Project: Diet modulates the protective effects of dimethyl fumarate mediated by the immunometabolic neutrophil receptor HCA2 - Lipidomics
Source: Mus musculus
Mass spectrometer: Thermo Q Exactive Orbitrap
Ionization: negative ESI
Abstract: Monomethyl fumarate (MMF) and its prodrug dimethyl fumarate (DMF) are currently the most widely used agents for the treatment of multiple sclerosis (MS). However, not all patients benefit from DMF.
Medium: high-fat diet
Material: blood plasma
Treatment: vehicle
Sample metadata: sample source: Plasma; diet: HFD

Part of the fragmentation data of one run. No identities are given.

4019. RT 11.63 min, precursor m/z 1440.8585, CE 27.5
134.134  17
158.048  29
306.083  100
385.122  19
701.768  23
703.924  21
930.684  27
1133.763  33
1440.840  89

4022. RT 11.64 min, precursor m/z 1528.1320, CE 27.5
120.521  10
151.852  10
176.341  12
197.797  11
209.378  12
259.885  12
279.232  100
283.264  27
290.441  10
339.943  10
343.620  12
397.721  13
397.777  12
461.327  11
483.051  10
607.690  12
742.531  17
1090.543  13
1216.369  12

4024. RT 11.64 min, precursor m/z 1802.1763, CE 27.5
151.636  44
155.980  48
180.643  58
203.996  57
265.070  65
279.545  70
339.166  74
343.682  71
1783.746  100

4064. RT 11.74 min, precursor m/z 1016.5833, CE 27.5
73.917  3
91.972  10
91.978  14
112.987  100
877.838  3

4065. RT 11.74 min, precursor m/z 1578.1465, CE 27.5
113.970  3
128.013  4
129.879  4
139.143  4
142.376  5
213.826  5
221.015  5
224.001  5
233.906  6
279.233  100
283.266  32
287.403  5
390.105  6
671.089  6
742.540  15

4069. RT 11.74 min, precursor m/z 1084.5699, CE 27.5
91.973  23
112.987  100
180.974  16
357.033  6

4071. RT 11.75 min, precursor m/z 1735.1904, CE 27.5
160.558  50
194.893  57
195.901  58
209.946  55
214.564  84
238.730  68
1026.652  96
1255.547  100
1375.232  94

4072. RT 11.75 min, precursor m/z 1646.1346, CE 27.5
123.270  8
145.457  10
279.233  100
283.266  16
710.492  16
742.546  25
822.766  16

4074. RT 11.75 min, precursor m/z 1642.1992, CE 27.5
120.362  17
155.525  23
203.638  28
279.233  100
280.189  29
283.265  75
289.846  29
305.249  84
559.368  36
570.511  35
651.715  38
783.731  43
796.602  49
812.919  39

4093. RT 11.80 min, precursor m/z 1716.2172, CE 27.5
146.643  4
152.681  4
283.264  64
284.267  10
285.259  19
329.249  100
330.250  13
331.510  6
478.840  6
508.343  17
600.732  6
654.981  6
804.127  9
820.593  31
821.592  12
958.653  7
1186.169  7

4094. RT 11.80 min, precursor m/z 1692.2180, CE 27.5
153.842  5
275.298  9
280.565  9
283.265  79
285.260  16
305.249  100
306.252  23
329.248  63
330.253  27
508.342  21
663.538  9
796.587  35
797.597  16
820.583  11
821.594  27
1086.450  10

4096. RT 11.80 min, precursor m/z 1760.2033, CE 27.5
122.349  40
134.103  49
150.978  50
175.373  55
191.727  68
231.014  74
283.264  91
370.293  75
607.944  75
849.623  80
935.778  96
1250.558  100

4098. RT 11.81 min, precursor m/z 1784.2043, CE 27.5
156.692  57
162.938  63
172.314  52
184.820  61
193.857  52
217.942  60
219.416  59
329.250  100
385.167  71
538.441  74
600.354  75

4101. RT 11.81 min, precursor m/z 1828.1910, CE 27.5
126.104  48
129.333  49
172.368  63
203.166  72
254.673  82
260.274  83
331.210  81
398.561  78
416.478  84
432.067  89
478.583  89
1392.056  100

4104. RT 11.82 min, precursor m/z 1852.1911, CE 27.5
131.252  55
134.188  54
151.673  63
255.514  64
337.215  98
484.813  100
666.402  94
897.682  97

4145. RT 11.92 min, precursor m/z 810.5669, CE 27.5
91.975  13
259.244  9
279.233  9
283.265  3
303.233  100
524.337  4

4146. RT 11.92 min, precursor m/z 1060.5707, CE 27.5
91.977  22
112.987  100
202.160  6
320.788  9
537.437  8
994.858  9
1012.179  10

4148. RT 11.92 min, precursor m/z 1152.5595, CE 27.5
91.974  61
112.987  100
133.031  12
298.316  14
564.859  12
1020.306  12

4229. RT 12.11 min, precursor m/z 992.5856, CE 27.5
68.951  7
91.971  9
91.976  34
112.987  100
307.106  8
333.656  9
387.985  9
631.169  9
753.906  9
901.082  10

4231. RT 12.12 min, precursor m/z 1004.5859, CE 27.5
91.973  33
91.979  19
111.952  9
112.987  100
117.909  9
167.079  9
237.971  10
343.762  11

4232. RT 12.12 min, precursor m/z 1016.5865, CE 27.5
91.972  25
91.978  28
112.987  100
117.858  11
141.169  11
152.862  12

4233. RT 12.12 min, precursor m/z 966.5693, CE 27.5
91.976  58
112.987  100
120.883  14
221.092  21
425.850  16
524.648  15
544.239  15
586.922  16

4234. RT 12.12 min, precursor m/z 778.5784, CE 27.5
87.031  12
91.971  23
91.978  46
103.852  13
125.924  12
151.122  13
163.202  16
255.233  34
303.234  23
331.264  100

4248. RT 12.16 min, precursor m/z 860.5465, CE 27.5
66.061  12
79.115  11
91.976  56
112.987  18
213.944  14
236.822  14
283.265  85
285.259  19
329.249  100
567.064  14
739.817  14

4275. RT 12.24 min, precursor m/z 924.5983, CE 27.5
64.089  10
91.978  35
112.987  100
119.936  11
275.729  11
921.374  13

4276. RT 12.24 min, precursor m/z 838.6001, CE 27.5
91.977  64
180.089  16
303.232  100
305.686  18
663.645  22

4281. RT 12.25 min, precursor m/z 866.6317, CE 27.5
87.002  12
90.125  10
91.975  50
94.903  11
129.837  12
152.810  10
303.233  100
331.266  18
357.282  36
460.190  12
520.377  16
609.254  11
627.319  11
806.612  14

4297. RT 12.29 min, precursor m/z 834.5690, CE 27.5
89.025  9
91.973  24
91.979  21
279.234  16
285.260  28
327.234  12
329.249  100
522.320  15
834.564  14

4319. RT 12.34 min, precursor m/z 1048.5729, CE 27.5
91.973  37
112.987  100
123.999  9
180.974  13
327.234  13
328.151  10
399.765  10
492.138  10
542.598  13
1001.561  10

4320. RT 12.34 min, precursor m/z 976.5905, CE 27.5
91.972  46
91.978  37
112.987  100
112.994  15
115.849  18
172.982  17
233.851  15
538.172  18
561.448  18
619.636  18
665.403  19

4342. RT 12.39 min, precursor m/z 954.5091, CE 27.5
73.019  6
74.044  5
75.068  5
91.977  30
112.987  10
197.036  8
259.242  9
275.248  6
303.234  100
464.317  11
693.735  8
750.545  32
769.275  7

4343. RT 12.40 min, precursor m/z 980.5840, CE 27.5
79.956  6
91.973  33
112.987  100
174.904  8
394.210  9
416.308  10
606.231  10
767.525  9
767.662  9
808.193  9

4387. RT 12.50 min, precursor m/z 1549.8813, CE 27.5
130.269  5
158.048  8
160.778  6
303.232  23
306.084  62
307.087  7
328.065  30
330.734  7
399.997  8
463.349  8
516.525  8
1104.258  9
1174.801  15
1480.898  22
1481.889  100

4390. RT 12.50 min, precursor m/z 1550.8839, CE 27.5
119.422  11
125.667  11
156.886  15
168.094  17
228.073  21
256.128  17
259.104  18
280.689  20
303.234  55
306.083  55
328.065  32
972.707  29
1118.852  23
1481.869  33
1482.897  100

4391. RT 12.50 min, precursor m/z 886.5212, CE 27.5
91.975  27
113.047  5
130.151  5
147.001  4
259.245  7
303.233  100
446.304  4
464.313  14
535.719  5
683.408  5
750.547  20

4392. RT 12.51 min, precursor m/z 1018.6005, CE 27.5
91.975  30
96.977  7
112.987  100
182.820  8
278.920  7
457.516  7

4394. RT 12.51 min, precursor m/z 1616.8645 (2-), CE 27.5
306.082  17
308.105  7
312.889  8
328.066  11
423.754  8
558.780  8
1012.878  10
1173.802  21
1317.956  10
1480.893  100
2286.861  14

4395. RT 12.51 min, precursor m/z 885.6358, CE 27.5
91.973  59
91.978  45
100.066  23
159.119  24
202.838  24
283.264  42
303.232  30
331.265  29
332.268  100
333.272  56
370.188  26
493.158  28
529.456  29
546.898  26
749.471  28

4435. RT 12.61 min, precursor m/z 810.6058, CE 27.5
84.951  9
91.972  21
91.978  25
106.021  11
303.233  100
381.472  10
401.971  10
795.957  13

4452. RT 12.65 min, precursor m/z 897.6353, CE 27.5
65.922  7
91.972  15
91.978  21
102.130  10
112.987  100
160.828  8
185.805  10
473.965  9

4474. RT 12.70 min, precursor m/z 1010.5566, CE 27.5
91.972  21
91.978  35
112.987  100
281.906  10
536.074  13
571.250  9
780.724  13

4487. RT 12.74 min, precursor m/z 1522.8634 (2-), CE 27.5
306.083  25
328.066  16
944.712  5
1147.783  24
1454.875  100
1455.871  4
1476.868  6

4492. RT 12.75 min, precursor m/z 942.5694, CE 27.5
88.003  5
91.975  24
112.987  100
173.097  5
180.975  5
199.781  6
618.121  6

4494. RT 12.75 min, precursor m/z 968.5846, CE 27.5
91.977  38
112.987  100
190.015  8
215.849  10
862.922  12
960.466  11

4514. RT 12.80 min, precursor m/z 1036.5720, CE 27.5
91.973  14
112.987  100
180.973  7
184.198  4
305.084  4
326.217  4
470.240  5
706.239  6

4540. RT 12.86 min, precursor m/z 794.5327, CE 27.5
58.005  4
91.973  21
91.980  8
103.083  4
279.233  100
283.265  32
313.065  5
331.264  69
464.314  6
471.884  4
617.294  4
637.400  6

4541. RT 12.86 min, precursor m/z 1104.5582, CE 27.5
91.973  55
91.979  17
97.860  11
112.987  100
141.967  9
248.961  10
287.725  12
350.878  11
705.312  12
879.787  12
951.880  11
1003.120  11

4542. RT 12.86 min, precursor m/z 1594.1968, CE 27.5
142.200  9
168.095  10
243.854  13
255.233  55
281.249  100
283.264  63
295.936  13
298.790  13
467.477  14
581.695  15
583.127  16
746.578  37
772.592  35
865.527  17

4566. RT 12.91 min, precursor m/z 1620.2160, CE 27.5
281.249  100
282.252  21
283.264  34
284.268  8
508.342  5
772.588  32
773.593  21

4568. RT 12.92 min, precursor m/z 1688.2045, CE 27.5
124.212  17
169.246  25
218.581  24
271.014  32
281.248  100
481.093  29
484.095  44
501.113  30
509.527  36
772.578  48

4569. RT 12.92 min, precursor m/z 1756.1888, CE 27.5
122.225  51
153.878  43
165.161  48
167.968  42
282.023  51
333.653  62
342.152  67
1016.039  100

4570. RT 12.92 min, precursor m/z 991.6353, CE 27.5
91.972  9
91.978  16
112.987  100
118.997  5
244.277  6
252.766  6
417.450  5
525.636  6
795.641  17
901.161  6

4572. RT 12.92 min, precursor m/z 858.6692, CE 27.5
78.959  6
91.973  8
91.979  5
168.044  19
238.928  3
279.233  4
281.249  100
309.280  59
797.637  4
798.650  50

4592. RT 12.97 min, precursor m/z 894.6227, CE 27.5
91.977  61
96.097  16
285.258  32
297.280  62
329.249  100
847.232  21

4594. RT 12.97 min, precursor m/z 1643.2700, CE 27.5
168.044  14
281.250  14
283.265  6
376.752  3
388.356  3
390.540  4
446.104  4
460.021  4
726.582  4
795.640  100
796.644  84
1172.078  4

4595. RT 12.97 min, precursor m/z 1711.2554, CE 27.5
127.901  9
135.747  9
141.504  10
170.905  10
180.079  11
248.671  11
422.123  14
567.442  17
795.637  100
1417.138  21

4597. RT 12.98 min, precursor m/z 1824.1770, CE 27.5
125.747  39
151.401  47
181.626  58
184.719  51
244.537  65
256.617  62
274.768  56
489.003  89
1497.880  100

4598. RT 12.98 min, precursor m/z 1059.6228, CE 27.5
91.972  14
91.978  17
102.104  8
112.987  100
180.975  11
349.335  9
399.924  7
482.808  8
565.473  9
778.650  8
968.897  8

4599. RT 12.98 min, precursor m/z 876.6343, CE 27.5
86.932  15
89.025  100
91.972  31
91.978  35
119.136  12
176.179  16
185.225  13
269.284  13
281.248  30
518.950  14
525.000  18
660.068  17

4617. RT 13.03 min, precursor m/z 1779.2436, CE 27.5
182.839  32
373.600  39
795.639  100
911.477  50
1082.937  43
1266.565  45
